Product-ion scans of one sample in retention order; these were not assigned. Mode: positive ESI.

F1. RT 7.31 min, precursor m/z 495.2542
479.3887:100 441.2080:58 495.2491:52 385.1201:18 442.1955:18 178.1130:14 480.3780:11 129.0593:11 177.1094:11 367.1376:10 283.1743:10 393.1927:9 492.3606:9 119.0882:8 133.0662:8 439.1950:8 243.1787:8 373.1882:7 418.2006:7 133.0914:7 99.0107:7 205.0326:7 226.1307:7 386.1541:7 337.0831:6 467.4409:6 493.3531:6 479.2680:6 329.0654:5 339.1747:5 317.1467:5 430.2986:5 245.1139:5 441.1192:5 235.0578:5 329.0860:5

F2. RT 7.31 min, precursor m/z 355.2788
355.2809:100 131.0904:27 339.2964:21 149.1077:21 303.3027:19 243.0906:17 135.1162:16 147.0862:16 331.2951:15 96.0871:15 111.1170:14 335.3311:14 287.1660:14 253.2128:12 353.2273:12 350.3092:11 265.2416:11 121.1039:10 313.2937:10 223.1986:9 247.2436:8 227.0266:8 335.2683:8 265.1974:5

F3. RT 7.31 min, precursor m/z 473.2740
471.3224:100 317.1685:46 373.2281:43 212.9998:33 261.1100:33 471.3791:27 217.1904:26 192.1465:24 274.2563:24 343.1363:24 141.0158:23 115.0684:23 471.2489:23 203.0107:23 205.0881:23 123.1127:22 163.1147:22 303.2678:22 345.3216:20 143.1063:20 193.1422:20 267.1911:20 374.2336:20 435.3210:19 235.1446:19 235.2226:18 269.0371:18 223.0618:18 225.1858:18 345.0982:18 216.1474:17 419.3805:17 263.2289:17 281.2416:17 145.0785:17 89.0272:16

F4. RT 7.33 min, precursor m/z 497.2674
497.2703:100 495.2535:41 495.3272:22 441.2156:20 479.3942:17 261.1066:15 365.1920:13 393.1878:13 366.2031:11 103.1211:10 295.2226:9 297.1827:9 462.3907:9 482.3543:8 133.0614:8 438.3479:8 495.3710:8 98.0576:7 315.1835:7 197.0729:7 367.2173:7 288.2019:7 183.0741:7 463.3883:7 175.1051:6 337.2585:6 478.3727:6 271.0952:6 133.0872:6 386.1487:6 475.8177:6 195.1378:6 233.1505:6 278.2187:6 312.2605:6 405.3260:6

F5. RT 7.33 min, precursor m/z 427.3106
425.3183:100 125.0935:75 262.1320:65 209.0936:63 212.1575:62 223.1589:62 127.1112:59 269.1676:57 171.0990:56 199.1251:51 243.1703:51 349.2850:51 363.2588:51 381.3407:51 410.3366:51 119.0809:50 297.2410:50 211.1316:50 255.2058:50 425.2765:50 325.2795:48 407.3382:45 311.2478:44 368.2915:44 157.0385:43 303.3019:41 353.2939:40 163.1500:39 217.1905:39 191.0960:38 179.1012:37 289.1881:37 381.2992:37 237.1103:36 425.3627:36 223.1374:35

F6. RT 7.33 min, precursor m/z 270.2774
121.0986:100 149.0664:72

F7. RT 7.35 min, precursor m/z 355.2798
355.2798:100 118.0805:31 353.2639:31 331.2800:18 95.0868:17 310.2741:14 353.3105:14 338.3076:13 164.1096:13 300.1129:13 97.0936:12 332.3082:11 109.0924:11 183.1327:11 335.2776:10 135.0849:9 308.1150:9 310.3121:9 331.3108:9 263.2119:9 175.1306:8 207.1164:6 210.2487:3

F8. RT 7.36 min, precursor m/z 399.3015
399.3022:100 379.2730:25 397.2995:20 213.1640:15 131.0874:15 131.0176:14 116.0677:13 260.1420:13 163.0580:13 95.0767:12 185.0073:12 181.0782:12 215.9910:12 379.3143:12 96.0859:12 105.0707:12 219.1375:12 247.2491:11 366.3151:11 379.1397:11 137.1295:11 215.1624:11 324.2959:11 221.1647:10 166.1656:10 353.3217:10 324.1964:10 205.1896:10 340.2747:10 111.0890:9 397.2068:9 383.3145:9 365.2992:8 380.3307:8 175.1489:7 201.1645:7

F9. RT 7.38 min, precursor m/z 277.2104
277.2080:100 260.2290:15 227.1489:12 259.1516:9 236.1363:7 109.0580:6

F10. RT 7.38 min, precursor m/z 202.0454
202.0453:100 162.0300:18 182.0419:10 183.1164:10

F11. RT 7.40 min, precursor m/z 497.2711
497.2680:100 277.2155:22 295.2284:20 441.2014:14 495.3568:10 297.2233:9 495.2091:7 495.2600:7 177.1609:7 306.2436:6 137.0833:5 441.0280:5 111.0799:5 245.1382:4 481.3615:4 347.0923:4 385.1222:4 477.2435:4 203.1705:4 296.2125:4 248.1684:4 251.2072:4 279.2256:4 163.1205:4 209.1456:4 461.3531:4 478.3340:4 201.1185:4 215.1293:4 385.1580:4 442.2083:3 199.1355:3 294.2870:3 437.3527:3 189.0811:3 353.1578:3

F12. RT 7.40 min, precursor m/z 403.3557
385.3412:100 171.1317:44 401.3216:27 403.3518:26 337.0945:25 367.3344:22 273.1890:18 301.2556:17 159.1105:17 368.3304:17 97.9778:17 369.3087:17 172.1112:17 199.1505:17 386.3446:17 367.2956:16 247.2531:16 123.1158:15 156.1416:15 239.1728:15 385.2451:15 305.2350:14 299.1305:14 219.1704:13 147.1189:12 166.0734:12 173.1322:12 286.2493:12 375.1821:12 385.1867:11 175.1552:11 357.3260:11 327.3049:10 355.2253:10 401.1960:8 390.1625:6

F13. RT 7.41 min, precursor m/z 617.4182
617.4190:100 615.4661:16 615.4301:16 615.3789:15 615.2946:14 614.4664:14 614.4171:13 561.2510:12 337.0746:10 562.2708:10 513.2875:10 273.1388:9 598.4668:8 190.0849:8 305.1436:8 356.2896:7 251.1911:7 163.1449:7 175.0972:7 351.1382:7 189.1049:6 277.0027:6 327.2997:6 381.2165:6 485.1548:6 341.2357:6 327.2018:6 434.3960:6 333.1057:5 561.1731:5 554.3975:5 329.0282:5 405.1356:5 103.0659:5 251.1601:5 389.2151:5

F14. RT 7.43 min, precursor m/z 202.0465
202.0457:100 200.9721:13 202.1053:12 201.1420:8

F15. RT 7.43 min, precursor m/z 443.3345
443.3287:100 441.3115:34 389.1366:17 219.1346:16 285.1972:14 312.3079:14 424.2968:14 149.1353:13 264.2319:12 267.2657:10 341.2789:10 233.0763:10 425.3158:9 199.1449:9 389.1746:9 425.2845:9 426.3503:9 333.1064:9 396.3273:9 385.3256:8 427.3667:8 192.1025:8 241.1552:8 277.0378:8 259.1151:8 361.2546:8 345.1511:8 340.2729:7 232.1011:7 281.0424:7 203.1823:7 217.2058:7 409.3536:7 273.2215:7 426.2934:7 311.3075:6

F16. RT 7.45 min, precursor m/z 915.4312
601.3069:100 602.3134:32 315.0930:11 603.3199:6 259.0318:6 499.2390:4 545.2374:3

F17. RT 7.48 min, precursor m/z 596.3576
262.9908:100 579.3239:96 180.9865:58 234.9973:43 580.3337:38 244.9781:29 449.1891:19 375.1126:17 505.2459:16 393.1250:14 216.9887:12 237.0487:12 219.0132:12 506.2624:11 449.1620:10 319.0477:10 523.2488:10 207.0118:10 580.2607:9 205.1589:9 162.9799:9 191.0041:8 263.9908:7 181.9973:7 293.1142:7 277.1902:7 206.9847:7 95.0451:6 450.1922:6 394.1262:6 211.0856:6 291.0307:5 580.2084:5 262.9204:5 111.0748:5 347.1237:5

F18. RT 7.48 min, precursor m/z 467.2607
467.2633:100 411.2018:20 273.2593:20 365.1853:20 465.2222:19 448.3473:18 154.1220:17 244.1346:16 95.0787:16 297.2503:15 465.4009:15 147.1086:15 198.1279:14 215.1707:13 297.2032:13 465.3024:12 432.3440:11 301.1646:11 245.0682:11 173.0875:11 365.0636:11 438.2150:11 415.2827:10 432.3107:10 447.2732:10 241.1957:10 269.1769:10 464.6748:10 216.1743:10 429.2968:10 451.2667:10 465.3537:9 181.0844:9 368.3445:9 283.2336:8 260.2341:8

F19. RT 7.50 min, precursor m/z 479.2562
479.2562:100 423.1873:10 445.3494:7 424.1602:6 96.0519:6 269.1285:6 163.0791:5 477.3427:5 458.3423:5 239.1339:5 171.0042:4 309.2672:4 414.6771:4 275.0613:4 113.0550:4 377.2585:4 411.3459:4 477.2714:4 413.3142:4 261.1060:4 281.1730:4 421.3511:4 424.3183:4 465.2961:4 173.0084:3 201.1475:3 410.3217:3 295.1701:3 423.1219:3 236.2131:3 151.0625:3 221.1328:3 461.3704:3 310.1409:3 309.1859:3 115.0742:3

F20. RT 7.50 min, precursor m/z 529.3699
529.3674:100 313.2691:15 193.1165:15 165.1022:15 177.1161:15 134.0994:15 486.3291:13 99.0041:13 101.0585:12 352.2944:12 133.0835:12 223.0493:12 153.0669:12 212.1470:12 321.1862:12 377.2806:12 397.2991:12 247.1896:11 490.3652:11 477.4315:10 179.1451:10 185.2065:10 200.0323:10 216.0964:10 321.2322:10 106.0543:10 138.0732:10 233.0804:10 381.1362:10 161.1199:10 527.3792:10 227.1033:9 509.3323:9 261.0732:9 526.3956:9 229.1375:9

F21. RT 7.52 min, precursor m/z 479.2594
479.2593:100 477.3441:46 477.3010:28 302.3047:24 402.2316:24 105.0635:23 423.1974:21 461.3525:21 291.2407:21 367.1309:21 174.1269:20 458.3203:20 460.3459:20 221.0643:19 233.2320:19 445.3654:19 459.3205:19 293.2041:18 332.1742:18 141.1255:17 189.1671:17 458.2749:17 255.2303:17 327.2157:17 133.0816:16 187.1340:16 371.1929:16 416.0470:16 446.3217:16 413.3022:15 308.2677:15 403.3051:15 288.1817:14 399.3388:14 430.2883:14 147.1143:14

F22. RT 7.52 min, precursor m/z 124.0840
124.0866:100 124.0682:20 124.0095:9

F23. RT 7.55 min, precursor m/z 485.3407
483.3172:100 227.1234:83 469.3481:71 482.3520:70 203.1252:62 436.3840:56 367.2482:56 243.0364:55 467.2942:55 175.1498:51 353.2585:51 179.0777:49 299.0904:47 383.2399:47 307.2646:45 128.0409:44 231.1138:44 213.1099:44 161.1344:43 225.0422:43 281.1074:43 482.3930:42 231.2190:40 255.2382:38 300.0989:38 427.3395:38 243.1770:33 275.0845:33 245.1431:32 281.2520:32 405.2559:30 415.3870:30 469.2852:29 483.2669:27 339.2220:26 355.2677:26

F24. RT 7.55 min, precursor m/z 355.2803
355.2792:100 331.2957:14 95.0821:11 109.0965:7 303.2882:7 332.3080:7 111.0781:6 90.0579:6 353.2426:6 321.3124:6 334.3173:6 181.1606:5 297.2997:5 155.1450:5 237.1889:5 353.6613:4 324.3325:4 99.0599:2

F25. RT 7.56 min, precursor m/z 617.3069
617.3033:100 315.0937:18 269.1363:14 179.0679:11 315.0615:9 389.1683:7 615.3617:6 331.0709:6 259.0170:6 615.3987:5 233.0784:5 167.0668:4 487.1654:4 316.1100:4 261.1201:4 543.2305:4 515.2366:4 177.0267:4 275.0229:3 333.0992:3 270.2336:3 333.1221:3 351.1395:3 487.1995:3 209.2105:3 561.2800:3 287.0981:3 331.1039:3 517.2375:3 311.2724:3 277.0424:3 287.0348:3 190.0510:3 175.1212:2 304.1452:2 168.0745:2

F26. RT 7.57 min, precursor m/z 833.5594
833.5574:100 355.2697:17 415.2089:8 148.0851:7 267.1942:6 149.0628:6 163.0820:6 229.1832:6 493.3731:6 830.5854:6 337.2644:6 502.2276:6 259.0634:5 242.1487:5 479.3706:5 201.1511:5 531.2801:5 331.1624:5 446.3554:5 201.0812:5 157.0869:5 585.0892:5 415.2428:4 503.3343:4 815.4493:4 174.1158:4 175.0761:4 380.3224:4 488.3254:4 287.0693:4 356.2788:4 245.1435:4 283.2097:4 193.0325:4 339.1842:4 816.5493:4

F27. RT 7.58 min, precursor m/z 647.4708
337.1024:100 647.4677:53 645.3727:14 497.2840:14 250.1126:12 223.1250:11 175.1349:11 201.0301:9 275.2080:9 502.2532:9 645.4586:9 155.1064:8 284.1803:8 331.1754:8 319.1517:8 292.2096:8 203.1630:7 191.1470:7 617.3436:7 363.1942:7 548.3405:7 319.2054:7 630.4627:7 341.1913:7 385.2518:7 645.4264:7 345.2331:6 421.3438:6 503.3056:6 456.3541:6 191.1198:6 279.0920:6 311.0819:6 426.3447:6 644.5339:6 303.2390:6

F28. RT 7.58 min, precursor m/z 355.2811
355.2793:100 183.1691:16 99.0821:11 109.0824:8 189.1647:7 185.0414:7 331.2954:6 332.2663:6 99.0644:6 85.0841:6 331.2721:6 123.1014:6 121.0717:6 310.3233:5 155.1401:5 321.2739:5 301.2838:5 225.0551:5 335.1735:4 128.0941:4 195.1049:4 349.7150:4 283.2573:4 338.3402:4 349.2087:4 283.2259:3 353.3327:3 158.0746:3 353.2681:3 349.3069:3 292.2541:3 331.3377:3 337.3096:3 100.0492:1

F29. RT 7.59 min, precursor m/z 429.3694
429.3662:100 411.3669:60 177.1668:54 427.3031:53 255.2072:49 411.3250:41 395.3246:39 247.1707:38 392.3470:38 203.1394:37 301.1115:35 427.3657:34 235.2134:33 252.0520:32 391.3496:32 132.0903:30 159.1126:30 271.2019:30 201.1575:28 371.3260:28 81.0384:27 317.2448:26 323.2542:25 99.0480:24 268.1836:24 193.1172:22 232.2195:22 153.1257:22 297.2147:22 301.2597:21 359.2007:21 173.1343:21 127.0818:20 157.1065:20 412.7076:20 427.2406:20

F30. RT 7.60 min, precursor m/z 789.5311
789.5266:100 551.3206:11 337.0839:8 365.1404:7 173.1167:6 337.1104:5 133.1045:5 786.5819:5 183.1978:4 476.3227:4 421.2626:4 338.1048:3 769.4802:3 225.0821:3 388.2411:3 477.2985:3 787.3738:3 299.0377:3 299.1868:3 551.2797:3 179.1102:3 292.1945:3 787.5424:3 206.1573:3 348.2229:3 267.1927:3 787.4299:3 640.4365:3 291.1754:3 307.1721:3 446.2519:3 508.2970:3 365.0149:2 375.2148:2 530.3853:2 626.3277:2

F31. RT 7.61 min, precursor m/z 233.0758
233.0736:100 163.0675:7

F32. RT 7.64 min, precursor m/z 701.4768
701.4811:100 419.2209:3 383.2872:2 337.1048:2 699.5101:2 345.1598:2 338.0551:2 683.4135:2 227.0839:2 163.0560:2 365.0285:2 403.9158:2 207.0887:2 310.2757:2 496.1731:2 159.0910:1 319.1715:1 339.1820:1 174.1121:1 189.1564:1 283.2003:1 263.1169:1 698.5521:1 271.2155:1 454.3701:1 195.0986:1 291.1531:1 327.1484:1 455.2147:1 339.1115:1 292.1978:1 350.0590:1 535.2399:1 665.4349:1 699.4401:1 386.2131:1

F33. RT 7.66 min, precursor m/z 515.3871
515.3880:100 513.3199:23 249.1804:22 177.0917:20 485.3165:14 293.1624:14 349.2403:13 179.1275:13 400.2697:13 132.1025:12 481.3123:12 399.2864:12 505.3121:12 195.0776:11 227.1072:11 317.1779:11 263.1589:11 346.2679:11 171.1037:10 213.1653:10 367.1485:10 393.3506:10 183.0939:10 196.1030:10 239.2330:10 447.2112:10 468.4017:9 154.1561:9 213.1105:9 415.2522:9 211.1029:8 512.8104:8 512.9379:8 231.0815:8 245.1367:8 513.8632:8

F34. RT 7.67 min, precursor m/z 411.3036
393.3604:100 395.3164:79 393.2600:77 325.2613:72 392.3260:72 147.1071:68 151.1540:67 249.1657:67 243.2053:64 200.1137:63 191.1100:60 218.2011:59 409.2813:59 105.0668:56 135.1218:54 409.3165:50 277.2765:46 344.2398:44 350.2758:42 357.1797:41 391.2883:40 233.0792:38 369.2646:37 409.2085:37 152.0558:36 157.0793:35 317.2520:30 270.2155:28 391.3384:28 177.0484:18 377.3193:18 282.1667:17 257.1199:11

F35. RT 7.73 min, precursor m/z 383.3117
359.1962:100 109.1004:95 340.1928:82 98.0553:76 357.3342:74 203.1693:71 368.3187:61 263.2666:59 206.0237:55 341.1798:47 270.0681:45 285.2466:45 257.8395:43 366.3560:42 242.1937:41 268.2646:38 181.0222:36 322.3137:36 343.1543:33 381.1044:30 381.3295:30 367.2954:25 171.1007:22 268.9946:20

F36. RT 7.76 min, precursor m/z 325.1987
325.1942:100 284.2897:53 265.2485:17 285.2888:12 217.1822:11 323.1817:10 213.0518:9 167.1406:7 111.0700:7 284.2321:7 323.0081:7 102.0926:6 251.1942:5 269.1357:5 227.2086:5 247.2375:4 267.1908:4 165.1552:3

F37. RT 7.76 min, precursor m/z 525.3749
523.3619:100 525.3693:49 522.3463:15 211.0936:12 523.2407:9 209.0938:8 447.3158:6 497.3560:6 522.3057:6 319.1079:5 313.2658:5 522.3894:5 278.1534:5 341.2248:5 227.1756:5 285.2299:5 329.1578:5 410.2291:5 251.0640:4 425.1912:4 203.1792:4 449.0685:4 446.2514:4 245.0082:4 121.0557:4 281.2314:4 511.3975:4 269.0551:4 413.3402:4 431.2836:3 269.0323:3 309.0898:3

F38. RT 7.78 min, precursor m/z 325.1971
325.1963:100 153.1343:8 323.0909:8 247.2390:7 323.2740:6 169.1547:6 185.0833:6 284.2592:6 280.2498:6 265.2370:6 130.0942:6 284.2883:5 309.2731:5 157.1313:5 269.1345:5 209.1810:5 265.2656:5 186.1525:3

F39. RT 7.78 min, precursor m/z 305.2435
305.2346:100 305.1645:45

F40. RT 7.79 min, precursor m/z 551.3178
551.3244:100 97.0637:11 267.1654:7 478.2582:7 183.0965:7 250.2266:7 249.1808:7 166.0751:6 495.2163:6 351.1394:6 549.2930:6 310.1441:5 480.2729:5 257.2191:5 511.3629:5 341.2332:5 338.1093:5 511.3158:5 321.1302:4 267.0156:4 451.2743:4 298.2448:4 496.2491:4 193.0171:4 449.2729:4 297.2255:4 407.2079:4 548.3205:4 450.2335:3 549.3898:3 114.9596:3 400.2460:3 435.3010:3 549.4355:3 317.1867:3 477.2491:3

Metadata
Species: Homo sapiens
Acquired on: maXis
This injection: treatment: decomposition of donor body outdoors; clinical group: deceased; material: skin swab; extract: 80% methanol; method: reverse phase C18, positive ESI, maXis II
Study: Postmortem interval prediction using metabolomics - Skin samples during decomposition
